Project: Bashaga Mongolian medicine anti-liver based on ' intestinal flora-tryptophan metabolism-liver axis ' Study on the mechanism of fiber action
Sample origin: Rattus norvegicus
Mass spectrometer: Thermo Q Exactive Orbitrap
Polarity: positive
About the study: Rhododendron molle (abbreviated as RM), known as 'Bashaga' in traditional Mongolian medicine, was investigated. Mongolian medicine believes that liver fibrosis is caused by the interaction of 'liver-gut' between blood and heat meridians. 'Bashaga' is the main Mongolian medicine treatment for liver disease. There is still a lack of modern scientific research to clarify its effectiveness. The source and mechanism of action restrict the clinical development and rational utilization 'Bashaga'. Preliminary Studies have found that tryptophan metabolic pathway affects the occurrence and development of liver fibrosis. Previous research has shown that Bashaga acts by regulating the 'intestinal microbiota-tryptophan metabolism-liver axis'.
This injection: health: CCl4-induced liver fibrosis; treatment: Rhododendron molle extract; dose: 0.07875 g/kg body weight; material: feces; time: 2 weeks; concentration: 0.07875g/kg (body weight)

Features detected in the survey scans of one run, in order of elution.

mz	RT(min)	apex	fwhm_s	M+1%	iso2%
174.0762	1.61	5.5e5	17	-	-
124.5260	1.61	5.4e5	13	-	-
133.5311	1.61	4.8e5	13	-	-
250.1285	1.61	4.5e5	28	-	-
167.9743	1.61	4.4e5	15	-	-
157.0077	1.61	4.4e5	13	-	-
246.0060	1.61	4.4e5	9	-	-
253.0230	1.61	4.1e5	11	-	-
189.0871	1.61	4.0e5	13	-	-
254.9807	1.61	3.9e5	11	-	-
201.1598	1.61	3.5e5	28	-	-
158.0813	1.61	3.4e5	24	-	-
133.0497	1.61	3.0e5	9	-	-
291.1373	1.61	3.0e5	9	-	-
118.1230	1.61	3.0e5	26	-	-
114.9669	1.61	3.0e5	13	-	-
243.1450	1.61	3.0e5	13	-	-
133.0078	1.61	2.3e5	17	-	-
184.9534	1.61	2.3e5	9	-	-
191.0663	1.61	2.1e5	11	-	-
248.1240	1.61	1.9e5	13	-	-
104.0711	1.65	2.2e6	13	-	-
164.9846	1.65	1.3e6	9	-	-
206.9952	1.65	6.3e5	9	-	-
188.0006	1.65	2.8e5	6	-	-
402.1619	1.65	2.0e5	17	-	-
154.0839	1.68	2.0e6	11	-	-
443.0480	1.68	1.5e6	15	16	-
225.1233	1.68	1.5e6	9	-	-
244.0791	1.68	1.4e6	13	-	-
175.0715	1.68	1.2e6	15	-	-
365.1054	1.68	1.0e6	15	-	-
215.9954	1.68	5.4e5	9	-	-
360.1502	1.68	3.5e5	9	-	-
325.1131	1.68	3.2e5	11	-	-
221.1131	1.68	3.2e5	6	-	-
260.0532	1.68	3.0e5	9	-	-
276.0165	1.68	2.6e5	21	-	-
113.0002	1.68	2.6e5	6	-	-
277.0006	1.68	2.5e5	19	-	-
204.0867	1.72	2.2e6	17	-	-
186.0762	1.72	9.7e5	13	-	-
222.0973	1.72	6.7e5	26	-	-
322.0218	1.72	5.4e5	11	-	-
144.0657	1.72	5.0e5	17	-	-
132.0965	1.72	4.8e5	9	-	-
317.0913	1.72	3.6e5	9	-	-
126.0552	1.72	3.1e5	17	-	-
205.0818	1.72	3.0e5	11	-	-
303.1663	1.72	2.2e5	15	-	-
148.1269	1.76	1.5e6	9	-	-
148.1278	1.76	1.1e6	13	-	-
188.0918	1.76	7.2e5	13	-	-
168.0656	1.76	5.8e5	15	-	-
148.1246	1.76	5.7e5	9	-	-
245.1132	1.76	4.8e5	13	-	-
227.1137	1.76	4.3e5	13	-	-
239.0809	1.76	4.3e5	11	-	-
220.1180	1.76	4.0e5	26	-	-
185.0921	1.76	3.9e5	13	-	-
234.1336	1.76	3.8e5	26	-	-
301.1506	1.76	3.8e5	22	-	-
172.0717	1.76	3.2e5	11	-	-
127.0392	1.76	3.1e5	26	-	-
148.1430	1.76	3.0e5	15	-	-
210.0796	1.76	2.8e5	13	-	-
126.0664	1.76	2.7e5	9	-	-
216.0867	1.76	2.6e5	17	-	-
253.1294	1.76	2.5e5	11	-	-
213.1233	1.76	2.3e5	21	-	-
252.1082	1.76	2.2e5	23	-	-
148.1812	1.76	2.2e5	13	-	-
299.1348	1.76	2.2e5	11	-	-
241.1293	1.76	2.0e5	15	-	-
140.0707	1.79	2.0e6	11	-	-
160.1332	1.79	1.9e6	9	10	-
269.1130	1.79	1.9e6	9	-	-
130.0864	1.79	1.7e6	13	-	-
246.1084	1.79	1.5e6	11	-	-
212.1030	1.79	1.3e6	11	-	-
290.1346	1.79	1.3e6	11	-	-
190.1074	1.79	1.3e6	13	-	-
202.0822	1.79	1.3e6	9	-	-
276.1190	1.79	1.2e6	15	13	-
266.1598	1.79	1.2e6	11	-	-
154.0499	1.79	1.2e6	11	-	-
114.0666	1.79	1.2e6	13	-	-
149.1305	1.79	1.1e6	11	-	-
307.1499	1.79	1.0e6	11	-	-
203.1503	1.79	1.0e6	9	-	-
198.0874	1.79	8.8e5	11	-	-
208.1543	1.79	8.6e5	11	-	-
295.0109	1.79	6.1e5	11	-	-
322.1495	1.79	5.8e5	11	-	-
255.1339	1.79	5.8e5	13	-	-
405.1867	1.79	5.6e5	11	-	-
204.1231	1.79	5.4e5	17	-	-
337.1063	1.79	5.3e5	11	-	-
219.0976	1.79	5.3e5	13	-	-
230.0958	1.79	5.3e5	9	-	-
